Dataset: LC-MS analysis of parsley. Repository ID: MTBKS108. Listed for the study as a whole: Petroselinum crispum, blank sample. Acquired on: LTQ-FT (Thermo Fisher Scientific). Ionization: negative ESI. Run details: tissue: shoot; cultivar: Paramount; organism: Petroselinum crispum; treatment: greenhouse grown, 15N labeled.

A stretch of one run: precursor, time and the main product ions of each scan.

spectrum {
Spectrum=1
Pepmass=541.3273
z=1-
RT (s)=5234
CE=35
#m/z|intensity [%]
481.5712|18
482.4945|50
483.3419|100
}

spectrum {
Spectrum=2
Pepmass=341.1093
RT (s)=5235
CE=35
#m/z|intensity [%]
100.9849|5
113.0469|12
118.8724|17
142.9006|12
160.9582|22
178.9916|100
182.9564|42
184.0402|21
185.0973|29
198.0457|8
253.2987|12
276.2562|6
283.1604|8
293.7262|6
295.2482|16
296.2914|18
297.2801|67
299.3652|12
305.1351|6
322.3333|31
323.3604|98
325.2921|33
}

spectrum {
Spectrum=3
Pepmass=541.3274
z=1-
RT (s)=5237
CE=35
#m/z|intensity [%]
481.4999|18
482.5561|41
483.3365|100
525.1721|3
}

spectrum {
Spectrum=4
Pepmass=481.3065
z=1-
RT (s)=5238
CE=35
#m/z|intensity [%]
243.0021|3
255.2312|53
256.2201|100
}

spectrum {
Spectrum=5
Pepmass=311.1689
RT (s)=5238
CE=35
#m/z|intensity [%]
171.0884|4
182.9828|100
184.0056|94
185.1037|4
198.0057|2
211.1727|3
225.2703|3
226.0331|3
242.1972|2
249.2542|7
251.1432|2
253.1153|4
255.0455|3
267.2251|24
269.1453|5
274.9884|5
283.3233|3
293.2585|58
295.1552|3
}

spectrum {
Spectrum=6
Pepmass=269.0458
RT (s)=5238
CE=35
#m/z|intensity [%]
149.0413|16
151.0376|8
177.0926|4
181.0137|6
182.9883|5
197.1748|8
201.0314|53
209.2647|7
213.1024|6
214.0525|43
223.1997|20
225.1083|79
226.1313|11
227.0196|9
228.0424|6
239.2248|11
241.1592|7
251.2187|21
253.3179|13
254.0926|100
265.2888|3
267.1145|4
}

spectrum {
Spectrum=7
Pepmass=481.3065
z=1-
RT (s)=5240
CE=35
#m/z|intensity [%]
225.0779|3
255.2550|44
256.2668|100
464.3948|3
}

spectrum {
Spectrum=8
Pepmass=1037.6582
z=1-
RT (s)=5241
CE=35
#m/z|intensity [%]
486.7681|31
653.9321|38
847.6606|100
857.2694|35
888.6755|28
913.8136|22
994.0066|28
1017.2758|17
1019.3801|70
1022.2941|41
}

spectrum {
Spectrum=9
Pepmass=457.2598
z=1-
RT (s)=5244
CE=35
#m/z|intensity [%]
145.0220|100
163.0156|3
213.0522|2
269.2964|2
293.2236|4
311.2488|17
329.3206|4
353.1274|4
367.1841|5
377.4647|5
381.1438|3
383.3516|5
395.4633|6
396.3873|6
397.3623|21
411.1721|7
413.2201|27
421.1822|6
427.3761|9
437.0315|3
438.7456|11
453.0238|3
}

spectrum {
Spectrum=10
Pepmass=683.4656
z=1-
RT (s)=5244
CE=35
#m/z|intensity [%]
251.1779|3
253.2723|4
255.1716|31
277.3107|100
279.1439|13
316.0981|5
336.1005|6
367.0640|3
393.0554|6
421.3373|4
423.4363|13
428.3104|3
555.0396|3
595.5124|3
605.4674|8
609.6228|3
623.1910|10
636.6917|6
639.6027|5
646.9094|5
664.4844|8
665.5290|7
}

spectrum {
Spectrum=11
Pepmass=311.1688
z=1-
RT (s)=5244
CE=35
#m/z|intensity [%]
183.0022|100
183.9946|75
184.9216|3
197.1894|5
239.2924|7
249.2312|12
253.1387|4
255.2354|2
265.2150|2
267.1000|24
268.1121|2
269.2196|4
283.1486|4
293.2337|51
311.1659|72
}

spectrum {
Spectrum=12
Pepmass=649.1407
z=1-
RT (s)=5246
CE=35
#m/z|intensity [%]
425.2786|3
545.6530|3
551.5109|3
566.2187|2
589.2795|5
589.9202|2
594.3698|3
602.7982|7
605.1718|100
625.8535|3
630.5870|5
631.5637|5
}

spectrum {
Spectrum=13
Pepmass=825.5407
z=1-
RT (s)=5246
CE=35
#m/z|intensity [%]
765.8986|34
766.5597|100
790.4184|5
}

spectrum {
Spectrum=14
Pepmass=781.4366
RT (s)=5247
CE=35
#m/z|intensity [%]
281.1385|17
310.9547|13
332.0687|22
381.2122|30
489.3939|18
511.0060|9
531.7922|13
537.4597|17
559.5164|14
581.2204|13
605.0889|10
607.3839|13
627.2457|12
630.8065|9
637.4269|10
654.9045|14
707.3432|27
735.1227|75
737.0707|23
743.4268|19
762.2833|21
763.3265|100
}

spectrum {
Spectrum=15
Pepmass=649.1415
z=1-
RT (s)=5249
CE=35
#m/z|intensity [%]
279.3116|2
393.2863|3
416.9999|2
435.4915|3
491.0765|4
571.2723|4
591.1630|3
603.0926|8
605.1301|100
606.0375|4
613.2540|3
615.5989|2
630.2831|2
631.6498|6
}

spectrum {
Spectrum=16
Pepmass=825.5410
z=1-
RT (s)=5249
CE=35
#m/z|intensity [%]
760.8083|2
764.8344|4
765.9561|32
766.5762|100
794.4826|3
795.4715|2
}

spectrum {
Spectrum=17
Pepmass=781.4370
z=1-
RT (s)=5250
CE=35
#m/z|intensity [%]
265.1206|21
319.8967|9
331.1056|17
397.1854|9
481.5281|8
497.3217|16
527.3285|8
537.5508|14
544.8861|8
591.3420|21
693.1714|14
694.9150|8
712.9815|10
717.0915|10
735.2678|36
736.9493|10
737.6776|8
739.7130|9
754.4628|11
760.8320|15
762.2486|11
763.4144|100
}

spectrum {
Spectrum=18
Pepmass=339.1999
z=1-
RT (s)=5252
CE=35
#m/z|intensity [%]
170.1233|4
182.9750|100
184.0900|15
197.2004|5
212.0623|6
225.2036|3
239.1112|6
267.2294|3
275.3365|4
278.7238|3
281.2281|2
295.1945|25
296.8026|3
321.2190|27
323.3651|3
}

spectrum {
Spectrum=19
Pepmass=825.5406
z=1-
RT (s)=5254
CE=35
#m/z|intensity [%]
279.2295|3
764.9086|8
765.5148|100
}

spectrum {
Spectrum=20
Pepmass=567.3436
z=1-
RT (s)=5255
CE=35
#m/z|intensity [%]
507.2260|100
548.9193|2
549.6216|3
}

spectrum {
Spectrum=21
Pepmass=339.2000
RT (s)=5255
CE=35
#m/z|intensity [%]
170.0135|2
183.0583|100
184.0249|11
212.1009|6
239.1863|3
275.1802|11
279.1755|6
295.2925|17
321.2455|32
323.3074|4
324.3199|4
}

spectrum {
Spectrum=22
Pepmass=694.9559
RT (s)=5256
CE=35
#m/z|intensity [%]
225.2101|4
415.2723|3
461.4169|6
537.3430|2
611.3400|3
622.8966|2
631.0178|100
650.4390|3
661.2615|2
676.5573|4
}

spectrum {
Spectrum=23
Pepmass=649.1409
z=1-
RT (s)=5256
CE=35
#m/z|intensity [%]
255.1713|7
312.1118|10
359.2762|3
392.0308|4
466.5505|4
476.3591|3
479.5099|9
491.5967|2
503.3874|8
556.0475|5
561.3364|10
565.7422|4
571.1369|3
577.2615|12
587.3666|6
595.7335|7
603.5630|16
606.0840|100
606.7726|8
613.6305|6
631.3686|4
632.6723|8
}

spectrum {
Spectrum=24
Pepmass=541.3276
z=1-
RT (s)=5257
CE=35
#m/z|intensity [%]
481.2849|100
}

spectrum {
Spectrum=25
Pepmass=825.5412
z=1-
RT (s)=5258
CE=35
#m/z|intensity [%]
765.4810|100
}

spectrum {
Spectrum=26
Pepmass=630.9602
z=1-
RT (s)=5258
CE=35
#m/z|intensity [%]
199.2275|33
200.1117|26
200.8402|15
218.8658|17
269.1952|31
279.3471|34
280.3315|55
281.1492|100
299.1023|15
318.8181|22
330.9972|60
369.2059|24
381.1428|67
431.0399|37
448.7432|14
463.2139|21
481.0756|22
563.1680|34
585.1371|59
587.7468|16
612.4646|54
613.4636|28
}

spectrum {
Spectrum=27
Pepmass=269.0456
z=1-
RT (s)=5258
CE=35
#m/z|intensity [%]
116.9541|2
148.9440|14
151.0135|8
159.0341|5
170.9099|3
177.0370|5
183.1589|15
185.1208|4
200.9788|42
210.1513|3
211.1237|3
214.0486|41
223.0912|17
224.1243|8
225.1015|54
226.2145|10
227.0620|7
239.1064|3
241.0832|19
251.1619|28
253.1851|10
254.1441|100
}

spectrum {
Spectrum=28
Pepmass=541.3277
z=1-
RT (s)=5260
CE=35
#m/z|intensity [%]
481.3510|100
}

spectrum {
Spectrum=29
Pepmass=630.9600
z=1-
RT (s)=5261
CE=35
#m/z|intensity [%]
199.1580|52
200.0815|16
243.8632|17
269.1897|17
279.3504|29
281.0544|84
298.3655|17
319.0709|27
330.9827|92
381.0389|91
431.1155|100
448.2773|55
457.6605|18
464.3333|16
481.3380|17
529.5797|21
563.3622|65
568.6391|22
585.2142|80
587.4671|24
591.0119|16
612.5181|48
}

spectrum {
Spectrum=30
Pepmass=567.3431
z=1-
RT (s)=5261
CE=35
#m/z|intensity [%]
507.2720|51
508.3703|100
523.4837|2
524.3120|2
531.7781|2
549.3260|5
}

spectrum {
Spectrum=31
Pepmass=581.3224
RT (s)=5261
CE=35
#m/z|intensity [%]
331.0924|2
347.2678|7
365.2888|17
381.1098|2
535.1288|3
537.5029|4
562.8212|24
563.4290|100
}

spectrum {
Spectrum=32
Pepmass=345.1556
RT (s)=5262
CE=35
#m/z|intensity [%]
125.0304|7
158.8777|16
161.0459|62
174.9963|7
183.1667|92
239.0743|4
259.2554|5
260.7370|6
266.9249|5
273.2216|9
279.1028|4
281.1498|6
285.2750|11
299.2018|8
301.0657|34
310.0423|4
313.0587|6
315.2271|9
326.6752|42
327.2870|100
328.1667|22
329.3912|4
}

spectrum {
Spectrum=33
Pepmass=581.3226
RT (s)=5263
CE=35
#m/z|intensity [%]
347.2460|6
365.3212|13
563.2155|100
}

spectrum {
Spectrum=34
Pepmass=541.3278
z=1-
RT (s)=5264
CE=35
#m/z|intensity [%]
481.2510|40
482.3431|100
523.2057|3
524.3169|4
}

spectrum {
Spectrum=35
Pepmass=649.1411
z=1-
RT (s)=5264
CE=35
#m/z|intensity [%]
395.1882|11
403.0879|7
493.0137|5
501.2544|11
506.4320|6
515.3338|13
541.5324|6
545.2752|10
591.3391|17
595.5447|6
596.6264|10
604.4470|11
605.4066|27
606.2040|100
611.4033|7
614.1862|9
617.6404|16
626.7072|7
629.9639|12
631.1910|12
631.9208|25
632.6096|22
}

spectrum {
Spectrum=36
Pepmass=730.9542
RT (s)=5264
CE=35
#m/z|intensity [%]
279.2244|41
280.9933|100
327.2939|33
331.0219|28
388.3666|25
395.0752|25
400.2120|33
422.6561|30
474.3023|23
495.2988|36
515.1646|31
531.2346|38
581.2120|24
626.9784|42
670.5391|28
672.0384|35
684.6182|68
686.5348|34
691.1144|30
695.7513|28
712.4688|51
713.1065|48
}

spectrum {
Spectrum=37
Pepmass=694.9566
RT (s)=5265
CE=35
#m/z|intensity [%]
443.3540|2
461.3300|3
631.0429|100
}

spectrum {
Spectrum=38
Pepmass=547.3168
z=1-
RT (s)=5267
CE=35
#m/z|intensity [%]
349.3417|100
}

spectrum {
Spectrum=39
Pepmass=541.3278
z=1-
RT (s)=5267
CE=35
#m/z|intensity [%]
424.1599|2
481.3845|43
482.4448|100
496.5266|2
523.3688|4
524.2734|7
}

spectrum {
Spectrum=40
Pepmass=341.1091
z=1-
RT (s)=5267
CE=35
#m/z|intensity [%]
113.0040|10
118.9179|16
131.0817|5
142.9139|7
160.9815|19
178.9910|78
182.9464|33
184.0185|14
185.1276|11
243.2891|6
279.3008|16
281.1697|13
295.3065|14
296.3196|18
297.3397|50
299.3165|5
305.1475|5
310.1897|4
323.3096|100
324.2303|7
325.2729|23
325.9742|7
}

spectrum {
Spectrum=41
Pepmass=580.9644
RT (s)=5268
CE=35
#m/z|intensity [%]
347.3353|4
365.2791|11
410.2144|3
563.1992|100
}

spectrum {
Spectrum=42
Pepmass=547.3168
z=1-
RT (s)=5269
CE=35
#m/z|intensity [%]
349.3801|100
}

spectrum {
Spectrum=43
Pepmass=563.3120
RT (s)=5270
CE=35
#m/z|intensity [%]
269.1218|100
270.1579|4
311.1350|3
347.3166|80
365.3574|47
431.2298|21
443.1430|3
}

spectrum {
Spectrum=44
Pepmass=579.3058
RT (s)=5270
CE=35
#m/z|intensity [%]
167.2014|6
211.1092|21
241.2065|9
283.2200|51
285.1810|6
343.1797|7
382.6550|3
409.2787|100
416.8940|3
427.1223|4
450.6605|3
463.3198|5
481.1462|25
492.8440|35
503.4376|3
504.6696|3
519.4156|16
535.4116|13
543.2595|4
560.6575|8
561.3893|13
562.1547|4
}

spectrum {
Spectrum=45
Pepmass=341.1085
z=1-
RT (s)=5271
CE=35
#m/z|intensity [%]
112.9150|13
118.9466|7
143.0227|24
160.9366|18
178.9304|76
183.0638|56
184.0621|28
184.9557|26
253.1356|9
255.3072|9
283.1993|11
295.1402|8
296.2404|8
297.2254|71
305.2323|25
313.1638|6
322.6512|45
323.3372|100
324.3926|14
325.2278|25
326.1012|8
339.2260|6
}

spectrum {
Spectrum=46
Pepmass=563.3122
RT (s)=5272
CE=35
#m/z|intensity [%]
269.0392|100
270.1494|6
311.1761|4
347.3816|83
365.3488|58
431.2318|19
432.3340|3
443.1964|4
519.4861|2
}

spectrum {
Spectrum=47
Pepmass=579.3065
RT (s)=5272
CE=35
#m/z|intensity [%]
167.1009|4
211.2103|15
241.2312|9
265.2945|6
283.2932|51
343.1563|6
373.2950|3
409.2508|100
427.1035|3
481.2274|16
493.1379|20
495.3038|4
506.8969|3
511.7010|3
517.5966|4
519.1311|3
524.2293|3
532.4633|3
535.1522|8
535.8115|5
559.0157|5
561.3520|6
}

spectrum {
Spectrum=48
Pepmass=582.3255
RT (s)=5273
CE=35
#m/z|intensity [%]
348.3495|5
365.3652|5
366.4105|9
563.3430|54
564.3271|100
}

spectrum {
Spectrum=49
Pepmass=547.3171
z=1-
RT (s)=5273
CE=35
#m/z|intensity [%]
349.3415|100
502.4771|4
504.0790|2
}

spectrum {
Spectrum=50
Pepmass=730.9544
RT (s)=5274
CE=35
#m/z|intensity [%]
269.0799|34
280.8859|23
315.8743|32
331.0569|100
351.1205|31
389.1595|32
436.4139|60
469.1866|51
472.5092|38
480.9371|66
527.4705|23
553.6191|79
563.2213|34
594.5922|27
622.6957|59
649.4863|30
663.1910|100
664.0305|30
669.7895|63
686.9171|89
694.5831|37
712.6951|100
}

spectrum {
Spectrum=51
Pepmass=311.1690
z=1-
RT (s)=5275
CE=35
#m/z|intensity [%]
182.9659|100
184.0902|89
185.1871|2
197.0911|4
198.1041|4
225.2068|2
227.1832|2
247.2266|11
249.2341|9
251.2970|4
254.1151|2
266.1490|2
267.2398|21
269.1492|7
283.2690|7
293.2175|41
296.0565|2
}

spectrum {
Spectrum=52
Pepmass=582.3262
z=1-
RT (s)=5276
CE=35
#m/z|intensity [%]
348.4071|7
365.4470|9
366.4403|12
538.5778|3
563.4235|36
564.4193|100
}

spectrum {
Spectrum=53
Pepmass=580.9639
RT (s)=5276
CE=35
#m/z|intensity [%]
347.3184|6
365.3486|11
410.2350|3
563.2403|100
}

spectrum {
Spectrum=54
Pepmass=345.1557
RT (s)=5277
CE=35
#m/z|intensity [%]
100.9758|3
112.9321|3
151.0937|3
153.0331|3
160.9876|35
167.1166|2
183.1661|87
201.1801|7
254.9377|2
261.2750|3
262.8406|3
265.1578|3
267.2059|3
275.3249|2
277.3258|6
281.0759|7
285.2533|9
301.0132|30
303.2668|5
327.3460|100
328.1141|7
342.9928|4
}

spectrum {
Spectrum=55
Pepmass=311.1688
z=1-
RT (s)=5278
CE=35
#m/z|intensity [%]
169.9834|4
182.9849|100
184.0193|93
195.0860|3
197.1017|6
198.1700|3
211.2657|3
227.0852|2
247.2632|10
254.1273|2
265.2304|4
267.2675|23
283.1413|5
293.2508|44
296.3638|2
}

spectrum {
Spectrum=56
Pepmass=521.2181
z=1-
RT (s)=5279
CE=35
#m/z|intensity [%]
191.1008|7
209.1301|16
235.0620|15
266.1785|6
284.1299|18
285.1942|29
296.1487|5
311.2036|7
312.3733|7
325.3878|5
329.2118|6
417.0651|6
433.2906|100
465.0781|6
475.0200|9
477.4426|30
495.3223|10
502.3802|29
503.2772|54
504.2497|13
505.4507|16
506.4415|7
}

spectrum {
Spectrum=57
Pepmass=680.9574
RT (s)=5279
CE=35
#m/z|intensity [%]
241.2182|7
255.2874|5
331.0054|7
381.2695|12
401.1575|9
419.2697|5
423.3961|7
430.6974|8
431.3831|8
449.3568|100
480.9102|7
531.4553|11
602.8835|7
605.6734|12
618.5069|5
627.3120|5
634.2394|13
636.1813|57
637.1583|6
639.8731|7
644.2373|6
663.3951|5
}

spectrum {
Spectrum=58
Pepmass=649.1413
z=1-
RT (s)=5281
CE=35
#m/z|intensity [%]
354.8649|3
423.3474|2
563.3311|3
585.4787|2
589.3000|5
602.6527|4
603.3329|3
605.1220|100
605.9056|4
613.1266|3
631.2542|10
}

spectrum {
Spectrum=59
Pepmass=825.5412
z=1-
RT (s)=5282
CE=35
#m/z|intensity [%]
765.7916|20
766.4058|100
781.3564|2
790.5844|4
}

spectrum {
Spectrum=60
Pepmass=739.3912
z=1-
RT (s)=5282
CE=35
#m/z|intensity [%]
249.2063|6
461.1539|6
559.3444|2
630.9114|4
693.3899|100
695.2715|4
721.5261|3
}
